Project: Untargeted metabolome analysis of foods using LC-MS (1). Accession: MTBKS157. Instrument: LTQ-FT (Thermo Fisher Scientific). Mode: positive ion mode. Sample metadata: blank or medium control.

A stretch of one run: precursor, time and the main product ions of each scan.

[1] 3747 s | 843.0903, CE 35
{"mz_values": [826.864], "intensity_values": [100]}

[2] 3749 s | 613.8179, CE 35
{"mz_values": [253.002,283.004,355.989,357.149,369.182,412.400,451.484,516.757,524.765,555.519,567.499,568.714,577.310,581.520,594.645,595.400,596.200], "intensity_values": [57,23,27,12,18,30,53,25,37,61,15,14,72,73,33,100,35]}

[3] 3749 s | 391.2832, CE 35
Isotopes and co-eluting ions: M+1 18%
{"mz_values": [133.142,137.071,148.882,149.913,155.065,185.209,196.997,221.146,226.839,231.285,261.827,278.850,279.958,306.323,347.370,351.002,374.205,375.168], "intensity_values": [26,54,48,100,18,23,27,41,27,27,14,13,34,82,22,28,95,43]}

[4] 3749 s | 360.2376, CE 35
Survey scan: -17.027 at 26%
{"mz_values": [145.097,177.067,189.136,217.061,247.271,252.159,271.097,283.785,289.279,306.993,311.108,314.935,323.990,324.933,328.997,332.390,342.332,343.109], "intensity_values": [12,13,15,12,12,26,29,15,37,12,22,12,31,86,21,18,95,100]}

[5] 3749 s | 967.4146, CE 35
{"mz_values": [920.058], "intensity_values": [100]}

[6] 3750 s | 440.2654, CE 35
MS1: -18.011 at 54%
{"mz_values": [155.203,177.099,188.836,222.042,243.157,261.157,280.270,300.353,310.305,325.402,351.353,369.370,386.198,386.911,398.870,405.390,422.258,423.152], "intensity_values": [10,21,10,14,17,18,12,18,33,41,21,17,27,53,11,31,100,31]}

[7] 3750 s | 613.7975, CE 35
{"mz_values": [263.157,300.777,353.322,433.114,497.839,513.602,555.668,557.132,567.321,569.251,594.989,596.408,598.946,607.929], "intensity_values": [9,21,7,49,33,10,9,10,31,12,59,27,100,12]}

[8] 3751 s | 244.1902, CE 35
{"mz_values": [226.123], "intensity_values": [100]}

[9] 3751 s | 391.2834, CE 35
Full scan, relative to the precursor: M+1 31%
{"mz_values": [135.006,137.073,149.009,149.862,150.934,183.117,200.994,249.284,266.182,268.847,279.716,332.892,334.219,342.339,346.121,361.244,374.132,375.340], "intensity_values": [24,33,100,56,24,24,46,13,11,8,49,23,9,20,9,13,95,49]}

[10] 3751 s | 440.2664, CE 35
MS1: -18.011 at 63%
{"mz_values": [141.110,162.087,174.901,265.006,346.272,351.158,387.446,388.988,390.652,395.177,400.436], "intensity_values": [42,14,21,18,25,42,66,40,47,20,100]}

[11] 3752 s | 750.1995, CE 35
{"mz_values": [710.140], "intensity_values": [100]}

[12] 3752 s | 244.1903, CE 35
{"mz_values": [226.148], "intensity_values": [100]}

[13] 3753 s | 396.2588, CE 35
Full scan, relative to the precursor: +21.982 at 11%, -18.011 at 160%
{"mz_values": [128.996,145.290,189.383,291.358,350.507,377.936], "intensity_values": [71,84,28,43,100,18]}

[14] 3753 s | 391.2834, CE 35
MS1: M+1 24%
{"mz_values": [123.016,149.057,150.171,151.028,166.977,187.152,193.058,255.096,261.871,278.977,280.069,306.234,309.941,342.992,346.046,356.259,374.348,375.049], "intensity_values": [17,65,19,29,62,8,8,10,13,68,40,35,17,58,11,20,100,36]}

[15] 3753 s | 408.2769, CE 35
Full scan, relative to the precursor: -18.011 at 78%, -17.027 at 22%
{"mz_values": [147.018,225.142,281.340,299.078,304.796,306.328,323.934,336.075,341.298,354.755,358.727,366.999,372.458,373.302,378.336,389.775,391.307,399.796], "intensity_values": [20,25,58,19,21,24,23,20,30,12,13,11,28,39,17,55,100,65]}

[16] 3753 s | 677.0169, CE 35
{"mz_values": [483.203,632.199,658.492,659.624], "intensity_values": [49,53,91,100]}

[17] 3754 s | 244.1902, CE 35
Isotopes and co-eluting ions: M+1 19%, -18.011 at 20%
{"mz_values": [226.086], "intensity_values": [100]}

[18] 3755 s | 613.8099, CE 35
{"mz_values": [224.911,265.175,415.234,426.969,449.680,466.936,536.471,594.950], "intensity_values": [25,41,100,29,26,89,92,24]}

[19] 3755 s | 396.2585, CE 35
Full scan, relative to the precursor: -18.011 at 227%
{"mz_values": [135.984,165.132,172.865,176.014,276.104,350.299,373.205,378.198,379.153], "intensity_values": [27,95,25,61,26,18,100,42,18]}

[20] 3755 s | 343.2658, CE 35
{"mz_values": [269.134,283.159,301.084,302.175,307.203,325.251], "intensity_values": [2,4,3,4,9,100]}

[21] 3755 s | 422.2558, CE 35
{"mz_values": [193.155,195.987,217.158,226.887,283.356,311.302,337.227,357.208,365.382,369.322,377.386,384.021,386.712,387.331,390.881,394.221,404.363,405.181], "intensity_values": [28,32,40,29,26,29,24,38,34,83,31,27,34,71,53,49,100,28]}

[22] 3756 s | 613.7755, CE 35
{"mz_values": [195.127,356.298,415.297,423.343,483.488,515.610,525.480,527.682,541.129,553.527,569.089,570.686,577.076,581.661,595.872,596.528], "intensity_values": [68,54,58,13,18,63,16,36,23,65,81,86,99,55,100,86]}

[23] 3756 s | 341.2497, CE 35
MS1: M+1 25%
{"mz_values": [119.065,173.022,245.108,283.254,297.356,305.277,323.211,324.182], "intensity_values": [2,3,4,5,4,7,100,2]}

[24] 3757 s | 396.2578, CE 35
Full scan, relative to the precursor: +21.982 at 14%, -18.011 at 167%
{"mz_values": [151.159,189.190,307.908,351.230,378.457], "intensity_values": [54,92,86,100,78]}

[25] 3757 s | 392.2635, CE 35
{"mz_values": [113.100,142.982,149.070,167.013,183.071,203.080,225.142,241.119,294.010,319.822,331.954,333.269,342.992,357.002,362.435,374.271,374.916], "intensity_values": [35,59,55,28,25,29,82,70,68,100,48,40,21,83,78,68,41]}

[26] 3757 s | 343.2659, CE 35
{"mz_values": [123.167,191.159,203.099,225.090,283.350,287.050,307.312,315.262,322.993,325.239], "intensity_values": [2,3,3,4,3,12,8,2,5,100]}

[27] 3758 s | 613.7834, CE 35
{"mz_values": [290.795,323.163,358.133,441.111,455.242,483.062,506.451,509.215,516.320,546.996,549.169,563.417,567.967,595.296,596.083], "intensity_values": [23,49,14,37,70,43,35,42,53,50,60,92,56,100,41]}

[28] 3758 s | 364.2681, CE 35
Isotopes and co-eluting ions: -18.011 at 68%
{"mz_values": [136.995,150.919,199.058,307.719,318.113,333.362,346.197], "intensity_values": [19,12,23,35,55,21,100]}

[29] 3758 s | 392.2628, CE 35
{"mz_values": [114.992,127.055,148.948,150.026,166.906,238.046,260.255,269.066,279.904,302.246,314.971,334.027,340.894,343.365,348.396,356.965,374.300,375.293], "intensity_values": [35,32,100,68,22,54,23,15,31,15,15,23,24,37,22,78,79,17]}

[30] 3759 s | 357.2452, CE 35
{"mz_values": [227.127,257.129,259.171,315.875,321.264,339.275,339.905], "intensity_values": [4,3,2,4,14,100,4]}

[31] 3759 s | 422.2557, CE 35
{"mz_values": [189.000,201.228,223.211,227.195,265.808,287.998,314.724,337.403,355.345,372.837,387.143,391.017], "intensity_values": [10,17,8,17,9,8,21,100,7,37,25,24]}

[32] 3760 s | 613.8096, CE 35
{"mz_values": [315.146,321.435,405.998], "intensity_values": [100,50,42]}

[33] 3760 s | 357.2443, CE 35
{"mz_values": [242.801,263.300,313.225,316.286,321.178,339.300], "intensity_values": [3,3,4,2,15,100]}

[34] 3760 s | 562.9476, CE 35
{"mz_values": [283.333,285.099,291.220,332.285,336.873,378.336,383.448,433.346,455.044,461.095,488.317,501.372,503.221,509.383,544.324,545.640,555.308], "intensity_values": [28,9,17,28,21,7,26,16,13,50,12,7,7,9,22,9,100]}

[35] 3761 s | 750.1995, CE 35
{"mz_values": [361.011,459.232,464.316,466.092,497.220,548.241,592.392,694.272,723.549,732.151,744.605], "intensity_values": [23,36,68,26,74,76,100,51,28,56,43]}

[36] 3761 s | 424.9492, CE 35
{"mz_values": [120.916,181.209,281.078,284.269,297.300,312.257,325.352,331.300,334.334,353.414,356.872,365.218,379.011,381.058,382.871,388.474,406.265,407.178], "intensity_values": [28,19,24,14,17,27,13,17,20,12,15,65,28,17,30,34,76,100]}

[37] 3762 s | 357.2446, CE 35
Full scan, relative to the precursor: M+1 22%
{"mz_values": [129.075,138.972,147.000,178.894,315.925,339.207], "intensity_values": [14,4,7,19,9,100]}

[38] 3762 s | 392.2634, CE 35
{"mz_values": [141.069,149.004,149.873,151.033,167.087,168.098,185.013,193.070,278.752,280.060,322.183,329.771,342.818,345.091,356.980,374.139,374.924,383.237], "intensity_values": [12,100,48,11,39,16,14,12,26,73,18,13,25,12,19,18,45,14]}

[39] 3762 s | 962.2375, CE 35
{"mz_values": [467.542,838.341,943.745], "intensity_values": [100,83,43]}

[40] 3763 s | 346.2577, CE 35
{"mz_values": [153.099,160.203,165.159,183.180,209.246,227.165,229.065,235.260,268.921,274.299,297.084,301.238,311.248,315.276,316.363,325.831,328.106,329.198], "intensity_values": [56,6,9,18,10,12,35,12,7,18,61,31,34,24,12,9,100,19]}

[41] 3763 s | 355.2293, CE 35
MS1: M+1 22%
{"mz_values": [223.016,225.120,263.986,265.136,280.126,283.088,313.920,327.225,331.170,337.284], "intensity_values": [7,9,18,4,13,28,52,3,3,100]}

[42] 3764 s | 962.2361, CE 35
{"mz_values": [365.220,536.206,861.220], "intensity_values": [100,25,99]}

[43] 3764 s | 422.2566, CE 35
{"mz_values": [137.179,203.058,239.200,247.066,257.211,263.001,281.210,282.794,297.339,341.393,354.745,361.231,369.040,380.904,387.298,391.087,404.198,405.147], "intensity_values": [43,74,19,25,89,26,39,11,14,19,21,79,21,36,35,33,100,63]}

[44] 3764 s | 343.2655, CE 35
{"mz_values": [307.305,325.287], "intensity_values": [3,100]}

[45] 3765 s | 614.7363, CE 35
{"mz_values": [437.010,439.899,478.867,493.307,555.390,579.367,596.135], "intensity_values": [52,39,50,40,66,31,100]}

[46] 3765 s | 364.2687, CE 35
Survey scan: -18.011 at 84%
{"mz_values": [143.106,258.965,270.796,277.186,284.921,292.157,303.668,315.093,333.098,343.345,346.109,347.220,356.068], "intensity_values": [11,13,8,11,13,13,14,14,9,27,42,100,9]}

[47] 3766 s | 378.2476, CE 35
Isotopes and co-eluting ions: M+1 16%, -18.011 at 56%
{"mz_values": [119.016,121.979,207.113,216.035,254.031,263.254,271.069,273.252,288.295,289.206,292.250,313.878,342.673,357.266,360.188,361.186,363.382,370.309], "intensity_values": [12,16,24,14,9,18,13,13,16,35,13,21,54,10,100,54,21,12]}

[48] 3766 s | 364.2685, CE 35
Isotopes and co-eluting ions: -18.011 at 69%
{"mz_values": [110.894,232.917,248.121,263.805,277.258,314.773,319.066,322.216,345.957,347.280,350.282], "intensity_values": [23,36,29,12,56,13,48,13,100,82,33]}

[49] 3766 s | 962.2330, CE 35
{"mz_values": [609.518,611.580,671.122], "intensity_values": [57,48,100]}

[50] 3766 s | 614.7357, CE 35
{"mz_values": [268.180,345.371,566.248,589.348,597.059,602.315], "intensity_values": [30,77,23,43,64,100]}

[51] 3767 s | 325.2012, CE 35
{"mz_values": [212.216,268.192,269.252,289.201,307.202], "intensity_values": [2,39,100,4,26]}

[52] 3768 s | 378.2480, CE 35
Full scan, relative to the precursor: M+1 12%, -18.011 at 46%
{"mz_values": [123.091,145.053,176.875,196.998,203.073,225.144,340.962,341.996,342.776,361.125], "intensity_values": [40,37,56,57,40,33,100,86,42,59]}

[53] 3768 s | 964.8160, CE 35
{"mz_values": [466.728,582.043,946.360], "intensity_values": [51,39,100]}

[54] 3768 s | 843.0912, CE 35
{"mz_values": [361.152,472.524,692.006,727.866,743.127,806.205,827.252], "intensity_values": [97,59,71,45,83,100,49]}

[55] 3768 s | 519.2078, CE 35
{"mz_values": [469.867,491.023,501.393], "intensity_values": [77,31,100]}

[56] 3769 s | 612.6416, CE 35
{"mz_values": [271.904,279.085,305.090,409.001,485.215,554.104,566.484,569.452,592.993,594.352,595.056,603.223], "intensity_values": [18,17,18,18,41,78,22,12,77,29,100,66]}

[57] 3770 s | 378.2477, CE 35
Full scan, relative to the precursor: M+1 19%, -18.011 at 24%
{"mz_values": [123.007,136.941,145.071,154.911,181.102,183.160,273.283,288.362,289.202,299.217,301.127,308.944,311.342,334.294,342.814,360.122,361.201,363.122], "intensity_values": [7,9,10,10,11,11,8,24,14,8,9,13,8,10,45,100,59,14]}

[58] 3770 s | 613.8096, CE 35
{"mz_values": [225.219,234.051,306.120,309.177,323.154,358.148,413.055,511.249,539.494,568.362,571.172,593.939,595.076,596.349,600.644], "intensity_values": [15,71,91,60,27,30,38,14,30,63,100,26,91,50,37]}

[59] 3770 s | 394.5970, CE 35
{"mz_values": [123.006,131.036,150.954,157.038,161.131,253.231,277.163,278.136,307.183,328.918,335.121,341.381,344.938,352.910,356.023,356.827,376.268,377.347], "intensity_values": [9,5,9,6,4,10,11,9,12,4,9,15,6,10,6,4,39,100]}

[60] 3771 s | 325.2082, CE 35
{"mz_values": [166.120,177.134,267.961,269.222,271.080,279.247,281.292,295.250,307.189], "intensity_values": [7,4,21,100,5,4,4,3,21]}

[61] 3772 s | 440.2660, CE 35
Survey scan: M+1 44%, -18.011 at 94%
{"mz_values": [182.959,201.181,227.218,239.197,253.134,261.742,337.343,353.351,376.222,397.382,398.872,404.356,405.166,409.049,412.096,421.882,422.753,423.375], "intensity_values": [21,19,15,41,18,42,16,29,15,19,20,30,21,15,24,100,27,89]}

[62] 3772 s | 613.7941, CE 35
{"mz_values": [264.223,392.094,428.990,431.291,467.411,570.341], "intensity_values": [30,66,100,65,56,30]}

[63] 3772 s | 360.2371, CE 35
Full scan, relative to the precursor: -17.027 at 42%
{"mz_values": [139.060,154.988,169.156,189.140,231.273,249.133,253.136,266.297,289.216,293.048,311.179,325.152,332.232,341.151,342.424,343.268], "intensity_values": [16,13,10,18,8,20,19,31,34,36,32,30,11,39,100,14]}

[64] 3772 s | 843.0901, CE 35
{"mz_values": [807.416,824.110,825.413], "intensity_values": [55,42,100]}

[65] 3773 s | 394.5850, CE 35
{"mz_values": [149.108,167.113,182.170,219.026,233.159,243.298,257.305,288.971,297.311,307.005,324.218,331.358,339.206,352.380,363.173,376.053,377.305], "intensity_values": [3,2,7,2,3,3,3,9,2,6,6,5,3,2,21,13,100]}

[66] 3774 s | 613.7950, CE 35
{"mz_values": [568.651,595.346], "intensity_values": [20,100]}

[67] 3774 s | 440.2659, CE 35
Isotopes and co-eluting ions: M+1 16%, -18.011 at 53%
{"mz_values": [156.820,267.163,281.137,290.152,311.119,313.102,318.224,318.998,327.215,349.314,366.971,377.096,394.381,404.786,409.169,421.033,422.450,423.287], "intensity_values": [7,9,7,9,14,17,12,7,11,7,11,7,7,12,7,7,100,19]}

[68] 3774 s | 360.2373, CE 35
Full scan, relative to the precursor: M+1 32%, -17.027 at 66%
{"mz_values": [122.941,148.982,169.128,193.194,195.114,203.151,204.154,223.169,232.229,289.349,297.270,307.283,311.193,314.314,325.181,329.084,341.815,342.759], "intensity_values": [43,35,25,36,16,25,14,45,16,87,46,52,58,33,43,60,100,83]}

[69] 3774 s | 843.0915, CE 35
{"mz_values": [732.342,754.919,824.542], "intensity_values": [100,60,58]}

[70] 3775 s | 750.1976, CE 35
{"mz_values": [722.172,729.839,733.237], "intensity_values": [44,100,75]}

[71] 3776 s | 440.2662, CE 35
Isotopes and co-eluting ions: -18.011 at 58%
{"mz_values": [197.097,201.164,217.212,277.259,308.849,313.095,346.225,353.298,366.898,382.434,386.676,405.237,421.688,422.493,423.439], "intensity_values": [22,18,15,35,32,18,16,42,26,9,15,29,34,62,100]}

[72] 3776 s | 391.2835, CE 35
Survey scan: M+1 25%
{"mz_values": [135.089,149.032,167.042,182.951,207.038,260.793,271.299,280.053,290.269,304.104,311.335,332.146,334.042,343.074,355.380,359.036,374.382,375.160], "intensity_values": [9,100,17,14,30,18,10,16,14,13,15,23,11,26,11,21,66,10]}

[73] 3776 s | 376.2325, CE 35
{"mz_values": [113.067,141.169,168.793,185.114,196.939,211.026,227.238,235.199,247.179,277.237,314.326,316.061,319.351,327.265,340.386,341.183,355.426,364.996], "intensity_values": [19,55,53,46,56,38,25,37,56,87,80,100,40,28,74,43,88,71]}

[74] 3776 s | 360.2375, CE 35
{"mz_values": [149.176,176.945,217.193,229.179,261.227,265.123,266.167,270.273,271.298,282.756,289.225,292.189,307.356,309.139,311.132,319.397,325.277,341.863], "intensity_values": [21,23,57,40,34,57,20,20,50,43,91,18,100,17,70,22,35,81]}
